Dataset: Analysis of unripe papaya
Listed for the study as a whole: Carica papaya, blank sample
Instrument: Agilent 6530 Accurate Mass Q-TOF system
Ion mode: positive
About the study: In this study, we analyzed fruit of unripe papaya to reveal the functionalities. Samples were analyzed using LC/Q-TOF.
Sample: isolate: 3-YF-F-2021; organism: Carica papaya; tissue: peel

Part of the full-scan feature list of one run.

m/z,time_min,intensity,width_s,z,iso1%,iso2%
308.090,2.76,7.3e3,7,-,-,-
175.976,2.76,5.3e3,44,-,-,-
189.123,2.78,3.2e3,7,-,-,-
923.012,2.78,2.8e4,21,-,-,-
123.055,2.78,1.0e4,4,1,10,-
157.966,2.79,3.3e3,184,-,-,-
924.014,2.83,4.5e3,20,-,-,-
307.083,2.84,7.1e3,8,-,-,-
182.982,2.85,3.3e3,26,-,-,-
150.058,2.86,3.9e3,4,-,-,-
226.143,2.92,3.7e4,4,1,15,-
344.133,2.92,8.4e3,4,1,21,-
314.092,2.92,5.9e3,4,-,-,-
219.133,2.93,3.2e3,4,-,-,-
130.050,2.93,3.4e4,3,1,7,-
268.104,2.93,6.6e3,4,1,27,-
294.154,2.95,2.0e4,5,1,16,-
276.145,2.95,7.1e3,5,-,-,-
289.056,2.97,4.0e3,4,-,-,-
202.143,3.01,8.7e3,5,1,16,-
176.091,3.02,5.6e3,4,-,-,-
182.081,3.03,3.8e4,5,1,12,-
165.054,3.03,7.8e3,4,-,-,-
136.075,3.03,6.5e3,5,-,-,-
203.102,3.06,3.3e3,5,-,-,-
922.010,3.07,1.4e5,21,-,-,-
121.051,3.07,3.4e4,21,-,-,-
294.154,3.17,1.4e4,10,1,17,-
276.144,3.17,4.7e3,8,-,-,-
86.097,3.17,1.5e4,5,-,-,-
132.102,3.19,6.8e4,5,1,9,-
261.108,3.26,4.0e3,6,-,-,-
232.980,3.29,3.4e3,52,-,-,-
121.051,3.41,3.9e4,21,-,-,-
922.010,3.44,1.5e5,21,1,20,3
228.159,3.44,1.1e4,7,1,18,-
213.979,3.44,3.4e3,5,-,-,-
101.023,3.45,4.5e3,2,-,-,-
132.102,3.51,8.2e4,6,1,7,-
86.097,3.52,1.5e4,6,-,-,-
130.966,3.56,3.4e3,225,-,-,-
922.010,3.79,1.4e5,21,1,21,4
121.051,3.79,3.4e4,21,-,-,-
228.159,3.80,4.3e3,8,-,-,-
184.060,3.81,4.4e3,7,-,-,-
175.976,3.83,4.3e3,183,-,-,-
923.012,4.10,2.8e4,21,-,-,-
922.010,4.15,1.4e5,21,-,-,-
121.051,4.15,3.2e4,21,-,-,-
924.014,4.15,4.7e3,20,-,-,-
158.001,4.20,4.3e3,14,-,-,-
924.014,4.28,5.1e3,21,-,-,-
270.133,4.44,9.0e3,10,-,-,-
158.001,4.46,4.4e3,77,-,-,-
923.012,4.48,2.8e4,21,-,-,-
922.010,4.51,1.5e5,21,-,-,-
121.051,4.51,3.3e4,21,1,9,-
922.010,4.87,1.5e5,21,1,20,3
121.051,4.87,3.4e4,21,-,-,-
922.010,5.23,1.5e5,21,1,19,-
121.051,5.23,3.5e4,21,1,8,-
922.010,5.59,1.6e5,21,1,20,3
121.051,5.59,4.0e4,21,1,7,-
923.012,5.62,3.2e4,21,-,-,-
182.982,5.62,3.2e3,178,-,-,-
924.014,5.68,5.2e3,20,-,-,-
922.010,5.95,1.5e5,21,-,-,-
121.051,5.95,3.4e4,21,-,-,-
158.001,6.12,4.1e3,34,-,-,-
232.979,6.13,3.7e3,146,-,-,-
166.086,6.25,3.6e4,8,1,11,-
157.999,6.25,3.6e3,4,-,-,-
120.080,6.28,1.4e4,8,-,-,-
922.010,6.31,1.5e5,21,1,19,-
121.051,6.31,3.8e4,21,-,-,-
120.081,6.34,7.5e3,3,-,-,-
128.951,6.48,3.6e3,210,-,-,-
158.001,6.61,4.5e3,168,-,-,-
121.051,6.62,3.5e4,21,-,-,-
924.013,6.62,5.4e3,21,-,-,-
923.012,6.64,2.9e4,21,-,-,-
922.010,6.66,1.5e5,21,-,-,-
922.010,7.03,1.5e5,21,1,19,3
121.051,7.03,3.8e4,21,-,-,-
924.014,7.06,5.8e3,20,-,-,-
175.976,7.33,4.0e3,146,-,-,-
72.938,7.35,3.5e3,349,-,-,-
922.010,7.38,1.6e5,21,1,19,-
121.051,7.38,3.7e4,21,-,-,-
182.983,7.65,3.2e3,17,-,-,-
220.118,7.67,3.3e3,12,-,-,-
922.010,7.74,1.5e5,21,1,20,-
121.051,7.74,3.8e4,21,-,-,-
175.975,7.86,3.3e3,3,-,-,-
922.010,8.10,1.5e5,21,1,20,-
121.051,8.10,3.7e4,21,1,8,-
924.013,8.26,5.0e3,20,-,-,-
96.961,8.38,3.5e3,257,-,-,-
922.010,8.45,1.5e5,21,1,20,-
121.051,8.45,3.4e4,21,-,-,-
